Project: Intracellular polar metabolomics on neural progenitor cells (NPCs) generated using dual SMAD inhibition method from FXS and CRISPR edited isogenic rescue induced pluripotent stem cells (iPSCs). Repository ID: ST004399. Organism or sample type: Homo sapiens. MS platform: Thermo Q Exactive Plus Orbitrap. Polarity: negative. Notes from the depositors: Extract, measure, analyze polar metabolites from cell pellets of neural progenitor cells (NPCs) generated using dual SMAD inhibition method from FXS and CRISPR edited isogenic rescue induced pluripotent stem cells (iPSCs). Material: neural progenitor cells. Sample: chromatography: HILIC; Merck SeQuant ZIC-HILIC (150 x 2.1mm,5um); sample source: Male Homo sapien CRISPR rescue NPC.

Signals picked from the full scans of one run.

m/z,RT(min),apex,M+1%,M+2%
242.067,8.49,9.0e4,-,-
153.030,8.49,8.9e4,-,-
232.028,8.49,8.9e4,-,-
165.040,8.49,8.9e4,-,-
122.975,8.49,8.4e4,-,-
328.046,8.50,1.7e5,-,-
278.001,8.50,8.4e4,-,-
96.976,8.52,8.7e5,-,-
90.985,8.52,6.9e5,-,-
160.006,8.52,2.7e5,-,-
135.055,8.52,2.3e5,-,-
76.519,8.52,1.8e5,-,-
614.163,8.52,1.3e5,33,-
177.040,8.52,1.3e5,-,-
228.099,8.52,1.2e5,-,-
179.045,8.52,8.7e4,-,-
326.188,8.52,9.4e4,-,-
488.028,8.52,8.7e4,26,-
288.066,8.54,5.6e5,-,-
122.024,8.54,4.0e5,-,-
135.030,8.54,2.8e5,-,-
488.162,8.54,2.6e5,23,-
200.056,8.54,2.4e5,-,-
254.078,8.54,2.2e5,13,-
179.034,8.54,1.7e5,-,-
177.033,8.54,1.3e5,-,-
166.017,8.54,1.2e5,-,-
203.056,8.54,1.1e5,-,-
116.016,8.54,1.1e5,-,-
185.045,8.54,1.1e5,-,-
210.088,8.54,1.1e5,-,-
153.066,8.54,1.0e5,-,-
444.021,8.54,9.8e4,-,-
227.067,8.54,8.7e4,-,-
243.044,8.54,6.0e5,-,-
613.161,8.54,4.5e5,-,-
382.100,8.54,3.1e5,23,-
618.253,8.54,9.1e4,28,-
632.268,8.54,8.9e4,-,-
328.058,8.56,6.6e5,-,-
